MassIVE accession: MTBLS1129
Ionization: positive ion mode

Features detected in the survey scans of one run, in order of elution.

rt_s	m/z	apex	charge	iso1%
213	199.188	4.8e3	-	-
214	678.571	9.9e3	-	-
214	678.772	8.8e3	-	-
214	848.210	7.3e3	-	-
214	678.972	6.1e3	-	-
214	678.371	5.5e3	-	-
214	847.709	3.9e3	1	63
214	476.261	7.2e3	1	29
214	648.765	6.6e3	2	58
214	381.123	7.4e3	1	26
214	257.975	4.5e3	-	-
215	256.954	4.0e3	-	-
215	747.721	4.2e3	-	-
216	489.557	5.4e3	3	80
216	897.067	4.6e3	-	-
216	476.908	2.9e4	3	75
216	706.872	2.5e4	2	72
216	714.852	2.2e4	2	76
216	613.341	1.7e4	2	67
216	725.845	6.9e3	2	76
216	733.829	5.9e3	2	79
216	257.979	4.9e3	-	-
216	717.858	4.1e3	-	-
216	815.782	3.9e3	-	-
217	236.168	5.8e3	-	-
217	149.060	1.5e4	1	12
217	295.048	4.7e3	-	-
217	217.104	3.7e3	-	-
218	646.576	1.3e4	2	47
218	646.325	1.0e4	2	95
218	312.151	5.6e3	-	-
218	861.428	4.3e3	3	128
219	768.753	5.4e3	-	-
219	922.310	4.0e3	-	-
219	234.206	3.9e3	-	-
219	768.420	8.9e3	-	-
219	922.105	6.7e3	-	-
219	921.699	5.3e3	-	-
219	331.205	4.8e3	-	-
219	768.251	6.9e3	3	115
220	921.907	6.1e3	-	-
221	737.404	1.2e4	-	-
221	884.879	1.0e4	-	-
221	884.680	9.9e3	-	-
221	884.481	8.8e3	-	-
221	737.235	8.3e3	3	118
221	737.734	6.3e3	-	-
221	885.076	6.0e3	-	-
221	737.063	3.6e3	-	-
221	884.473	7.9e3	-	-
221	218.974	4.1e3	-	-
221	885.281	3.5e3	-	-
222	316.144	8.8e3	2	39
222	297.170	5.8e3	2	41
223	325.149	4.9e3	-	-
223	591.316	6.5e3	1	41
224	317.153	4.2e3	-	-
224	282.907	3.9e3	-	-
224	255.945	1.5e4	-	-
225	177.950	4.7e3	-	-
225	218.977	3.6e3	-	-
225	337.227	7.0e3	1	25
225	282.195	3.6e3	-	-
225	218.151	5.7e3	-	-
225	255.942	1.5e4	-	-
225	326.084	6.5e3	-	-
225	282.903	3.6e3	-	-
226	126.990	4.9e3	-	-
226	914.290	2.3e4	-	-
226	761.743	2.2e4	3	105
226	913.889	1.9e4	1	24
226	914.494	1.5e4	-	-
226	914.694	9.2e3	-	-
226	768.237	6.0e3	3	97
226	921.884	4.7e3	-	-
227	914.088	2.4e4	1	10
227	761.584	1.3e4	3	200
227	913.690	7.8e3	-	-
227	921.687	5.4e3	-	-
227	768.069	4.2e3	3	148
227	385.148	1.4e4	1	15
227	257.979	4.9e3	-	-
228	273.951	4.3e3	-	-
228	664.939	3.6e3	-	-
229	272.933	8.5e3	-	-
229	218.977	3.4e3	-	-
229	272.936	8.8e3	-	-
229	204.173	5.4e3	-	-
229	844.652	4.3e3	-	-
230	844.251	6.8e3	-	-
230	844.450	6.5e3	-	-
230	844.047	5.6e3	-	-
230	236.999	5.2e3	-	-
230	315.176	3.8e3	-	-
230	871.969	3.7e3	2	54
230	409.117	8.6e3	-	-
230	676.796	5.7e3	-	-
230	657.823	4.4e3	2	65
230	315.180	4.1e3	-	-
230	231.907	6.5e3	-	-
231	272.933	8.3e3	-	-
231	389.252	4.1e3	-	-
231	361.200	7.5e3	-	-
232	754.505	3.6e3	-	-
232	256.954	3.5e3	-	-
232	231.910	5.7e3	-	-
232	257.975	4.2e3	-	-
232	950.642	3.7e3	-	-
232	788.613	3.5e3	-	-
232	115.960	3.5e3	-	-
233	714.716	4.8e3	3	103
234	255.010	3.4e3	-	-
235	401.357	1.6e4	-	-
235	423.134	6.4e3	-	-
235	231.907	5.6e3	-	-
235	150.037	4.8e3	-	-
235	126.994	4.2e3	-	-
236	237.002	5.0e3	-	-
236	788.620	4.3e3	-	-
237	786.597	1.0e4	-	-
237	762.592	3.9e3	-	-
237	257.979	3.6e3	-	-
238	883.343	7.4e3	-	-
238	942.234	7.2e3	-	-
238	831.561	5.8e3	-	-
238	399.769	7.3e3	2	46
238	883.470	5.7e3	-	-
239	808.577	3.7e3	-	-
239	800.088	3.6e3	-	-
239	787.601	6.0e3	-	-
239	788.609	5.2e3	-	-
239	883.600	4.9e3	-	-
239	782.563	7.6e3	-	-
240	760.581	2.4e4	-	-
240	714.369	5.4e3	-	-
240	783.573	3.9e3	1	69
241	316.054	1.8e4	-	-
241	188.918	1.3e4	-	-
241	318.877	1.2e4	-	-
241	231.908	9.7e3	-	-
241	273.955	8.8e3	-	-
241	280.095	6.7e3	-	-
241	255.945	1.2e4	-	-
242	126.990	3.6e3	-	-
243	414.335	6.2e3	-	-
243	808.586	3.5e3	-	-
244	257.975	3.6e3	-	-
245	788.615	5.8e3	-	-
245	272.936	6.8e3	-	-
245	366.138	3.4e3	-	-
246	512.196	5.2e3	-	-
246	126.995	3.6e3	-	-
247	282.907	3.6e3	-	-
248	296.117	7.0e3	-	-
248	776.088	4.3e3	-	-
248	299.110	6.0e3	-	-
248	808.579	4.2e3	-	-
249	988.822	1.2e4	-	-
249	782.565	7.4e3	1	46
249	988.529	1.2e4	-	-
249	989.943	5.1e3	-	-
249	989.054	5.2e3	1	97
249	789.627	3.6e3	-	-
250	810.601	4.8e3	-	-
250	375.234	4.7e3	-	-
251	255.942	9.6e3	-	-
252	213.146	5.1e3	-	-
252	761.591	4.2e3	-	-
252	282.903	3.6e3	-	-
253	471.184	2.9e4	1	19
253	272.936	7.2e3	-	-
253	357.137	5.0e3	-	-
254	279.092	8.6e3	-	-
254	261.110	5.3e3	-	-
254	266.174	5.1e3	-	-
254	226.182	4.8e3	-	-
254	236.999	5.0e3	-	-
254	126.990	3.9e3	-	-
255	307.181	3.5e3	-	-
256	479.142	2.0e4	1	20
256	472.135	6.1e3	-	-
256	929.129	5.7e3	-	-
257	470.133	7.5e3	-	-
257	439.161	7.1e3	-	-
257	435.381	3.6e3	-	-
257	851.785	5.5e3	-	-
257	929.310	4.6e3	-	-
257	851.948	4.0e3	-	-
257	255.013	3.7e3	-	-
258	398.341	2.0e4	-	-
258	202.217	1.2e4	-	-
258	290.075	1.1e4	-	-
259	353.229	6.8e3	-	-
259	369.193	3.9e3	-	-
259	272.933	8.1e3	-	-
260	257.975	3.8e3	-	-
260	929.033	3.5e3	-	-
261	199.184	1.5e4	-	-
261	262.239	1.2e4	-	-
264	761.589	3.5e3	-	-
